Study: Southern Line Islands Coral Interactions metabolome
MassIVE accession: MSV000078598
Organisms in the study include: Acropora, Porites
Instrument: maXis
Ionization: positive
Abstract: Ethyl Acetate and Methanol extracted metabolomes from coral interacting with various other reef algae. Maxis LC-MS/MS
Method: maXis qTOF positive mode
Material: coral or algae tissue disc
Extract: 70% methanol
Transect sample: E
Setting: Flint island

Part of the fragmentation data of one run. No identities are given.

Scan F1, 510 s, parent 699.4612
697.5068 782 / 697.3631 753 / 667.2675 810 / 639.4496 839 / 606.7257 796 / 542.3208 724 / 470.2699 767 / 469.7693 753 / 379.1736 796 / 334.1682 796 / 306.7235 810 / 297.1230 738 / 283.8361 782 / 149.0865 999

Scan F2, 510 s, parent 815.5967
557.2314 110 / 553.2422 110 / 548.4565 128 / 516.3389 265 / 431.2930 323 / 430.2953 999 / 419.2968 128 / 405.3308 159 / 314.2076 110 / 250.1812 105 / 232.0843 128 / 221.1735 189 / 215.1340 139 / 123.0433 112

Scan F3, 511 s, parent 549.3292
547.3801 432 / 546.3735 434 / 490.3315 371 / 489.3172 999 / 471.3704 215 / 437.2151 816 / 379.2319 269 / 378.2233 262 / 377.1957 486 / 325.0852 330 / 322.1679 358 / 313.2023 327 / 276.1593 209 / 225.0748 290

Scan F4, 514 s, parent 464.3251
351.1807 394 / 306.2060 999 / 279.1360 436 / 278.1420 460 / 250.1447 987 / 236.1678 400 / 232.1308 630 / 205.1794 351 / 191.1071 660 / 190.1223 733 / 169.0872 351 / 163.1114 321 / 149.0944 490 / 109.1021 357

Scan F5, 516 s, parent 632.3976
630.4176 879 / 629.4079 577 / 575.3613 963 / 483.0087 650 / 463.2392 999 / 353.2486 589 / 349.1977 589 / 348.2164 565 / 331.2582 602 / 283.1848 626 / 277.1846 614 / 236.1736 577 / 233.0748 734 / 145.0957 565

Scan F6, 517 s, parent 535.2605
535.2668 999 / 533.3844 387 / 489.2885 173 / 475.2838 198 / 474.3166 186 / 473.4413 192 / 433.2046 176 / 425.2153 195 / 379.2494 173 / 296.1618 170 / 277.1350 167 / 213.0711 294 / 207.1052 182 / 137.0654 173

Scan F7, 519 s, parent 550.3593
548.4283 504 / 547.3809 632 / 498.1341 477 / 490.3515 898 / 474.2044 568 / 437.2141 541 / 390.7314 458 / 378.2285 999 / 359.2597 495 / 322.1605 678 / 285.2184 513 / 279.1167 458 / 276.1628 980 / 105.0693 458

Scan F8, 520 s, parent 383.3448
374.1468 396 / 343.1763 450 / 263.0735 468 / 233.1188 378 / 217.1584 378 / 176.1131 387 / 163.1435 441 / 151.1491 423 / 137.0983 765 / 137.0540 396 / 122.0360 432 / 121.1027 819 / 109.1006 999 / 105.0775 432

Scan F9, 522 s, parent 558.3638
554.8641 568 / 449.2635 522 / 446.2500 602 / 441.2960 590 / 429.3403 500 / 391.7078 568 / 322.2022 511 / 307.1934 545 / 307.1410 522 / 291.1585 511 / 233.1127 556 / 175.0292 862 / 158.9631 999 / 125.0981 624

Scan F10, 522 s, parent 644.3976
641.4444 805 / 584.3845 999 / 533.4055 805 / 513.3662 775 / 414.3784 745 / 389.2025 760 / 375.3373 880 / 375.2024 730 / 333.1004 716 / 332.2943 984 / 327.1551 805 / 319.2308 850 / 261.0853 716 / 234.0862 760

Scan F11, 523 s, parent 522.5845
519.3311 999 / 481.2468 769 / 390.7073 540 / 347.3217 597 / 295.1454 551 / 264.1266 942 / 263.1990 540 / 259.2806 505 / 205.1248 517 / 181.0789 551 / 164.1082 540 / 152.1023 574 / 142.9244 517 / 101.8663 677

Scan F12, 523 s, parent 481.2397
479.2672 954 / 479.2580 999 / 464.5167 704 / 461.7346 545 / 294.1477 659 / 259.3031 545 / 254.2818 670 / 252.1417 568 / 237.1134 818 / 226.2489 760 / 223.0966 613 / 220.9553 545 / 137.0963 556 / 116.0555 534

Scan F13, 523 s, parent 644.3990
641.9380 195 / 584.3788 217 / 363.2466 180 / 350.2061 220 / 336.3190 184 / 335.2180 496 / 333.2996 312 / 333.2919 231 / 332.3303 217 / 332.2954 999 / 331.1231 184 / 279.2295 198 / 235.0949 176 / 153.0957 176

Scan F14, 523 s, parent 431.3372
429.3239 999 / 407.0526 573 / 375.3214 626 / 366.2801 520 / 363.2049 692 / 277.1479 586 / 261.1107 613 / 257.1090 600 / 205.0907 573 / 194.0829 613 / 181.0602 759 / 158.9631 613 / 151.0731 520 / 103.0530 573

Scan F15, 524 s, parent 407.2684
405.2937 586 / 405.0400 586 / 404.2352 517 / 347.2668 562 / 334.1987 597 / 295.1601 907 / 272.9727 609 / 270.1716 517 / 270.1094 517 / 214.2481 562 / 193.0781 517 / 191.1800 517 / 183.0228 999 / 130.1323 551

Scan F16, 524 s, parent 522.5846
482.2477 695 / 481.2551 999 / 479.2641 837 / 409.2530 504 / 400.3548 495 / 380.7440 466 / 351.1275 552 / 287.2594 428 / 269.0767 438 / 223.1684 438 / 221.1866 428 / 184.0348 476 / 169.9814 447 / 119.0879 428

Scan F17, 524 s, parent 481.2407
479.2746 929 / 440.2725 704 / 345.1336 802 / 261.1498 732 / 255.1855 760 / 254.2871 760 / 225.0754 999 / 221.1155 661 / 167.1466 661 / 161.1313 675 / 133.0984 774 / 111.0840 647 / 109.0959 690 / 95.0887 774

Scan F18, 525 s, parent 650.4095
650.4131 416 / 648.4341 481 / 647.4337 423 / 591.4077 547 / 590.4082 999 / 568.4231 598 / 567.2910 489 / 566.2858 693 / 492.3011 387 / 456.2959 474 / 453.2764 387 / 438.3035 401 / 233.1797 387 / 184.0780 401

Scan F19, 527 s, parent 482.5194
480.5406 916 / 479.2217 849 / 464.5160 966 / 448.2599 883 / 443.3052 783 / 266.0908 949 / 258.2854 783 / 254.2794 999 / 253.1101 833 / 235.0952 799 / 195.0862 766 / 172.1236 899 / 113.1112 833 / 111.0818 799

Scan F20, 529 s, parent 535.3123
525.2545 335 / 495.2632 999 / 477.3119 348 / 475.3044 385 / 423.2107 478 / 293.1011 341 / 284.1439 304 / 281.1323 316 / 277.1086 354 / 267.1146 422 / 211.0602 304 / 205.0767 304 / 197.0756 323 / 124.0783 323

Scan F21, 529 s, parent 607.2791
607.2882 999 / 605.3990 242 / 589.4007 149 / 514.3274 137 / 510.5516 143 / 499.2499 137 / 444.2740 164 / 435.2708 137 / 389.4735 137 / 355.0732 143 / 224.9111 175 / 142.9413 137 / 133.1030 155 / 123.0937 137

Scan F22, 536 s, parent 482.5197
465.5145 181 / 464.5183 614 / 283.3162 163 / 273.1402 157 / 268.2984 210 / 255.2875 151 / 254.2812 999 / 226.2544 255 / 223.0950 196 / 195.0688 148 / 184.0616 163 / 179.0706 148 / 177.0970 190 / 99.0734 172

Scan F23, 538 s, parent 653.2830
650.4177 329 / 622.2744 420 / 621.2780 288 / 594.2774 447 / 593.2704 525 / 591.4017 379 / 590.4026 295 / 579.2729 244 / 568.4194 254 / 567.2908 728 / 566.4100 261 / 566.2917 999 / 507.2741 240 / 279.0852 450

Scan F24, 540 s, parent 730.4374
727.5286 705 / 649.5010 490 / 473.3991 509 / 463.3087 999 / 420.3113 539 / 413.2855 597 / 366.2027 539 / 353.1220 519 / 319.1819 450 / 295.1084 519 / 257.1543 519 / 245.1591 519 / 181.0472 480 / 175.9548 558

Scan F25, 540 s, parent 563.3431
561.3877 504 / 560.3873 533 / 503.3366 311 / 451.2354 554 / 392.1992 198 / 391.1999 187 / 388.2523 249 / 239.0910 211 / 239.0453 190 / 219.1042 166 / 198.0863 193 / 197.0817 999 / 179.0683 694 / 151.0739 211

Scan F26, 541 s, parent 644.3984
642.4422 870 / 642.1930 439 / 586.4064 583 / 585.4019 514 / 584.3824 635 / 477.3173 726 / 334.3181 424 / 322.1518 454 / 321.1535 537 / 320.1532 999 / 236.1337 446 / 181.0897 477 / 157.1039 635 / 137.0620 431

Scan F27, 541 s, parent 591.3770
591.3825 999 / 588.5164 100 / 557.8918 94 / 480.2569 94 / 479.2648 195 / 472.3723 100 / 389.3081 108 / 375.8345 98 / 375.3049 94 / 325.1992 96 / 309.1602 98 / 148.0863 94 / 133.0890 108 / 125.1004 118

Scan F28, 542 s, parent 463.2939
461.3609 287 / 461.3290 236 / 461.2606 333 / 461.2114 343 / 401.2949 271 / 351.1745 999 / 291.3451 251 / 283.1580 261 / 249.1105 236 / 240.1297 302 / 239.0637 256 / 238.1260 251 / 181.0843 231 / 181.0495 225

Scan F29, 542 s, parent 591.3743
589.4930 768 / 589.4456 703 / 589.4028 703 / 588.4344 440 / 480.2615 583 / 479.2610 999 / 347.2328 408 / 338.9561 376 / 337.2396 400 / 262.9085 472 / 194.0802 448 / 154.0552 392 / 135.1104 392 / 125.0645 416

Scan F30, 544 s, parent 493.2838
491.3280 832 / 491.3150 666 / 491.2974 677 / 432.3355 533 / 400.4501 544 / 269.1352 654 / 235.1288 733 / 235.0932 999 / 181.0845 810 / 177.1660 533 / 165.0853 533 / 109.1046 666 / 107.0902 522 / 95.0847 533
